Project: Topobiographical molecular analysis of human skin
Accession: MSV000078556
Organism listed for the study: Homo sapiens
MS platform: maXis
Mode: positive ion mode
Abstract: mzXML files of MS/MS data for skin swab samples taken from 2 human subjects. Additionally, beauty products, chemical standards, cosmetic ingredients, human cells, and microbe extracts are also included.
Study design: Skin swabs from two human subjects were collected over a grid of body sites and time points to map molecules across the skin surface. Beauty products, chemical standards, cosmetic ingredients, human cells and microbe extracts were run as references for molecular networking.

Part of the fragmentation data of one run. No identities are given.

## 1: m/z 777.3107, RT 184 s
strong (>30%): 405.011 421.041 463.090 515.084
medium (5-30%): 152.060 211.063 270.965 288.271 345.013 371.159 406.009 406.190 407.019 422.043 423.043 439.048 439.081 440.058 465.082 491.579 493.323 505.132 516.084 517.082 533.101 547.180 548.185 599.180 619.925 641.223 659.241 693.996 701.260 719.907 727.087 777.319

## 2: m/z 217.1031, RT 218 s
strong (>30%): 217.106
medium (5-30%): 102.902 107.096 114.020 120.869 133.938 135.928 136.127 136.959 141.957 142.983 152.166 157.045 158.955 163.844 182.011 182.038 195.152 197.046 215.088
weak (<5%): 91.051 96.092 129.972 137.924 142.009 142.092 154.975 160.980 170.975 174.993 195.912 198.927 199.034 213.117 215.131

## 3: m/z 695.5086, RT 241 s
strong (>30%): 413.260
medium (5-30%): 80.985 113.087 120.079 129.100 191.023 210.979 212.136 242.076 248.089 269.040 286.023 301.050 318.850 339.223 345.227 367.028 390.145 393.109 395.202 414.129 414.273 434.254 437.256 445.933 473.946 475.736 516.155 550.318 575.201 585.315 624.559 641.624 656.149 693.125 693.701

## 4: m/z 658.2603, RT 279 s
strong (>30%): 268.978 343.031 361.042 437.072
medium (5-30%): 128.838 133.088 142.849 178.021 194.977 195.084 224.937 227.840 250.968 251.968 264.110 264.984 269.983 270.956 299.960 314.024 326.978 327.014 341.975 344.032 355.200 362.041 363.041 378.227 380.257 399.301 421.051 427.146 438.069 439.076 519.255 655.350

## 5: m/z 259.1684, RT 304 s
strong (>30%): 138.841 145.047 158.086 161.109 172.051 191.122 203.069 224.106 225.914 226.090 237.107 240.152 243.148 250.010 256.091 257.138 257.247
medium (5-30%): 135.117 241.013 257.104

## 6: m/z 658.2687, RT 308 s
strong (>30%): 343.031 344.031 361.042 385.081 437.070 438.073 439.075 522.176
medium (5-30%): 195.085 197.063 271.007 296.087 315.001 337.045 337.192 348.030 359.054 362.046 363.055 386.089 388.104 421.044 437.905 439.221 440.075 468.200 479.114 480.115 502.541 521.161 523.747 563.202 587.651 603.626 636.530 639.268

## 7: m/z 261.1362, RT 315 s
strong (>30%): 88.893 125.124 131.005 138.064 162.009 165.020 165.163 178.959 184.107 194.109 195.002 201.065 203.135 209.091 218.073 220.051 221.117 224.112 227.132 241.109 243.086 244.210 245.044 247.153 248.114 252.071 256.129 257.960 258.039 259.172 259.210
medium (5-30%): 125.162

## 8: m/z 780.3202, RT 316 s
strong (>30%): 405.010 406.009 421.043 422.047 423.045 439.050 463.088 464.091 465.095 515.083 516.086
medium (5-30%): 152.070 251.121 330.964 348.011 361.023 407.007 411.101 414.405 505.134 506.142 517.085 518.067 557.143 597.135 641.227 642.242 643.227 659.215 683.267 694.019 764.833 766.137 777.160 777.326 778.076

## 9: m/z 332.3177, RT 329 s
strong (>30%): 332.316
medium (5-30%): 83.086 97.967 99.098 109.009 123.119 153.055 165.949 169.980 201.000 203.912 215.122 223.068 225.200 240.732 241.099 246.256 251.039 252.169 263.074 267.005 270.876 282.883 284.296 287.026 289.058 289.119 290.904 293.015 293.052 297.066 304.934 318.801 321.202 330.303

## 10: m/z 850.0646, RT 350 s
strong (>30%): 808.002 808.995
medium (5-30%): 194.123 226.120 328.140 344.975 401.011 412.253 425.003 444.057 447.160 449.257 495.053 504.129 519.069 537.097 539.107 551.023 586.947 589.098 590.055 608.106 616.102 674.619 674.826 675.981 680.931 687.737 715.255 722.759 736.756 769.102 777.537 805.842 822.020 843.496

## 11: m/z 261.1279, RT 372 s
strong (>30%): 105.117 111.047 131.972 156.858 156.895 181.054 182.967 183.132 183.789 186.053 203.010 205.169 208.206 212.934 218.190 243.049 244.994 247.234 248.766 259.107 259.118 259.249

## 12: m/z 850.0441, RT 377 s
strong (>30%): 808.001 850.044
medium (5-30%): 116.847 168.937 169.066 184.931 198.210 211.060 216.144 229.067 312.205 327.903 343.037 346.047 393.160 424.159 438.959 495.067 495.250 496.061 516.087 535.253 538.225 548.919 565.411 567.968 568.030 575.878 589.092 599.611 621.188 703.279 712.853 715.468 755.188 840.687

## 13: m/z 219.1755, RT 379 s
strong (>30%): 217.106 219.175
medium (5-30%): 91.057 93.992 105.088 119.085 123.079 126.076 131.087 135.925 155.104 178.994 180.953 189.126 196.971 202.846 203.140 206.988 217.075 217.257

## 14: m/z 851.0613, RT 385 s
strong (>30%): 589.098 808.006 809.003
medium (5-30%): 167.052 220.086 221.150 294.003 299.147 317.211 320.942 328.007 344.041 404.468 449.072 483.013 492.470 528.465 537.107 543.081 557.799 568.310 569.818 584.069 593.727 630.552 672.642 675.017 696.003 709.167 715.257 737.020 763.442 764.140 810.960 813.403 830.521

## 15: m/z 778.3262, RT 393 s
strong (>30%): 405.011 421.042 422.042 439.052 463.091 515.083 516.083
medium (5-30%): 153.071 229.082 255.191 264.822 272.112 345.008 346.003 369.044 370.090 388.053 406.012 408.016 419.473 423.045 464.093 465.093 466.084 505.142 507.136 517.086 533.093 547.181 557.123 599.173 641.231 642.229 659.241 683.271 694.010

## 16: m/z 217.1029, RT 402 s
strong (>30%): 217.107
medium (5-30%): 100.936
weak (<5%): 117.970 121.095 123.084 125.095 125.860 128.078 131.001 132.932 153.937 161.131 175.899 177.004 179.140 182.057 182.777 185.077 187.121 189.221 196.026 201.195 203.143 208.106 212.128 215.087 215.128

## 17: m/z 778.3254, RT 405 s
strong (>30%): 405.012 406.011 421.042 422.043 423.041 463.089 465.092 515.078 516.086
medium (5-30%): 153.069 254.969 345.013 347.002 403.025 404.032 407.010 411.093 424.044 439.053 440.050 464.089 505.137 517.084 518.078 550.182 558.128 567.783 599.170 600.179 607.488 641.228 642.219 645.226 683.263 775.481 778.315

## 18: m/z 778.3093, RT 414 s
strong (>30%): 405.011 406.018 421.042 422.045 463.088 464.088 465.096 515.087 516.091 517.081 642.221
medium (5-30%): 153.048 153.070 254.965 268.981 328.970 345.015 393.708 403.036 423.044 423.950 433.314 439.054 440.056 441.051 505.133 506.128 507.132 518.097 547.186 557.146 599.169 641.222 659.241 683.268 693.987

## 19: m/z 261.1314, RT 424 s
strong (>30%): 261.132
medium (5-30%): 106.927 135.876 151.974 161.983 169.022 180.947 183.231 198.154 219.880 220.910 223.100 228.053 230.943 255.954 259.120
weak (<5%): 101.948 207.174 216.264 233.896

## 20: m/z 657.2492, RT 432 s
strong (>30%): 343.033 361.042 362.040 385.075 437.075 438.080 480.121 563.226 657.253
medium (5-30%): 178.165 195.080 223.044 268.978 272.985 285.008 288.950 338.167 344.040 345.025 351.966 363.040 377.303 386.073 387.081 404.998 427.125 429.035 439.076 440.080 440.460 479.124 506.145 521.167 638.679 649.877 655.029

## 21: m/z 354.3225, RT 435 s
strong (>30%): 310.314 331.303 333.306 338.345 354.320
medium (5-30%): 135.121 140.996 177.091 190.139 211.095 212.241 217.078 217.867 265.191 267.089 275.948 283.988 287.339 305.292 308.298 311.228 311.953 312.933 313.179 314.296 327.053 332.050 332.206 335.000 335.299 339.219 339.247 342.825 352.224 352.254 352.348

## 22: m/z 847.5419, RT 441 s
strong (>30%): 175.984 211.069 345.005 808.009 847.554
medium (5-30%): 189.085 223.097 227.204 326.963 326.996 346.021 419.245 479.030 485.122 496.123 517.100 568.158 579.162 598.959 612.090 620.970 624.518 632.152 665.511 675.986 677.297 681.642 681.699 688.279 734.236 777.575 793.575 809.013 822.328 833.556 845.439

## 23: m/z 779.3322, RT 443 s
strong (>30%): 345.011 405.012 421.041 422.042 463.090 464.090 515.082 516.081 642.225 693.988
medium (5-30%): 337.206 346.013 369.048 404.320 406.016 407.012 408.001 411.108 423.038 424.044 439.048 441.046 442.066 465.088 466.082 505.142 517.087 518.085 525.228 557.116 599.169 600.183 603.279 643.237 661.285 743.281

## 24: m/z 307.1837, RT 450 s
strong (>30%): 305.158
medium (5-30%): 94.945 116.972 144.062 146.021 165.089 185.887 198.050 202.047 219.177 220.178 223.100 228.011 230.209 240.057 244.773 248.976 260.258 264.987 274.107 284.917 285.098 285.868 289.268 289.982 305.208 305.253

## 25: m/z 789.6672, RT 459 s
strong (>30%): 406.330
medium (5-30%): 175.135 184.075 217.090 228.218 255.226 273.179 280.133 282.759 321.213 352.291 371.162 380.777 386.922 405.344 407.335 408.326 415.231 416.911 423.991 490.940 497.360 533.717 536.842 537.395 572.051 586.658 596.168 616.789 627.141 705.422 723.010 731.453 747.104 778.008 786.391

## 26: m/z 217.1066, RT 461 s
strong (>30%): 217.106
medium (5-30%): 105.068 133.936 134.111 151.942 181.161 199.975 210.041 212.154 215.093 215.122
weak (<5%): 181.121

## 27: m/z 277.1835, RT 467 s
strong (>30%): 277.179
medium (5-30%): 93.068 108.126 141.990 149.024 178.997 179.069 179.106 197.921 198.128 198.254 199.079 201.048 205.090 208.140 220.172 221.120 229.762 232.918 234.073 234.176 237.147 246.194 249.042 249.133 256.913 257.193 257.246 259.119 268.828 269.177 275.102 275.161 275.261

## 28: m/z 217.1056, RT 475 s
strong (>30%): 217.106
medium (5-30%): 199.146 215.091 215.122
weak (<5%): 103.909 112.846 117.071 130.167 190.139

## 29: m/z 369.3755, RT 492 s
strong (>30%): 101.064 124.937 127.083 157.831 181.963 183.177 187.148 223.169 228.002 230.227 236.878 238.263 267.258 268.270 326.338 327.082 328.966 329.006 332.250 334.254 336.173 342.033 342.203 346.969 352.317 357.108 359.243 360.767 366.007 367.250 367.276 367.387

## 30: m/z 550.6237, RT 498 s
strong (>30%): 550.630
medium (5-30%): 96.010 115.971 119.955 205.198 231.097 234.919 254.175 265.155 288.896 305.139 345.075 363.314 381.305 401.123 435.316 480.206 489.359 508.049 509.987 511.313 528.474 530.498 533.676 537.174 538.498 539.510 540.006 540.498 540.998 542.405 548.332

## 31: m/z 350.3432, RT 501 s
strong (>30%): 350.343
medium (5-30%): 194.195 198.921 204.922 207.137 212.212 233.076 235.957 246.859 271.118 278.903 290.185 290.294 294.784 304.261 304.996 305.278 305.688 308.330 309.221 310.208 310.233 344.735 348.345
weak (<5%): 346.995

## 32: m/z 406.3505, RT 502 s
strong (>30%): 107.968 206.153 208.872 217.087 235.905 237.138 250.176 251.228 261.116 276.172 278.142 278.176 321.209 321.241 322.880 354.168 358.934 360.322 362.318 362.852 363.307 365.167 366.019 382.763 383.716 385.343 388.289 402.291 403.313 404.152 404.267 404.320 404.389
medium (5-30%): 320.376 326.949

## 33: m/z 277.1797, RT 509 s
strong (>30%): 277.177
medium (5-30%): 107.964 115.009 121.976 144.079 155.079 157.896 169.986 179.103 184.069 195.086 201.051 207.103 217.219 219.177 234.015 238.939 242.240 244.275 254.067 257.255 257.848 259.172 274.249 275.056 275.145 275.201

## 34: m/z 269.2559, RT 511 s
strong (>30%): 269.258
medium (5-30%): 131.961 162.904 171.110 179.146 184.080 225.917 228.020 229.220 251.184 267.156 267.229 267.271

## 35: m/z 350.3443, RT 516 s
strong (>30%): 350.343
medium (5-30%): 109.106 134.046 158.046 172.989 190.145 204.907 209.839 216.077 239.133 266.969 291.019 291.209 304.261 307.161 308.340 309.085 310.208 311.134 312.338 318.921 321.313 321.751 331.362 332.261 336.323 346.984 347.826 348.130

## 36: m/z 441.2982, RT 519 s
strong (>30%): 441.299
medium (5-30%): 107.973 222.183 237.107 250.151 268.818 284.803 286.258 301.229 313.869 316.160 329.229 330.002 334.236 335.131 341.180 341.890 359.333 381.281 384.091 387.138 391.234 394.387 395.356 399.273 400.203 400.752 405.344 420.863 421.345 424.667 438.238 438.513 439.242 439.315 439.359

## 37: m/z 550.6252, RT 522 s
strong (>30%): 550.631
medium (5-30%): 195.102 213.186 227.204 229.039 250.173 252.874 265.288 266.891 275.063 282.244 306.360 311.290 324.168 381.079 381.336 384.738 385.237 391.312 397.946 432.879 433.260 474.353 499.091 510.495 518.983 527.491 527.991 530.597 534.816 536.989 538.996 539.511 548.322 548.434 548.481

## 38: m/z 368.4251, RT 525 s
strong (>30%): 368.426
medium (5-30%): 91.055 93.067 151.815 152.060 176.988 189.120 196.001 211.132 216.089 219.169 229.142 245.851 254.245 290.250 293.294 305.288 311.825 321.277 327.226 335.306 352.314 354.340 365.368 366.142 366.281 366.319 366.373
weak (<5%): 179.002 337.096 337.279

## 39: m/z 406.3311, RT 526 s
strong (>30%): 360.322 406.330
medium (5-30%): 99.082 111.889 184.891 221.170 241.041 250.186 261.740 267.268 291.298 316.266 339.218 345.807 359.322 361.315 362.329 393.357 404.124 404.324

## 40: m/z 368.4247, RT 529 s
strong (>30%): 368.426
medium (5-30%): 174.144 195.177 222.186 252.102 265.213 268.267 282.779 284.286 289.691 302.829 309.168 315.029 320.853 326.873 327.201 330.819 333.320 349.294 349.344 351.302 355.066 366.143 366.270 366.306 366.370 366.403
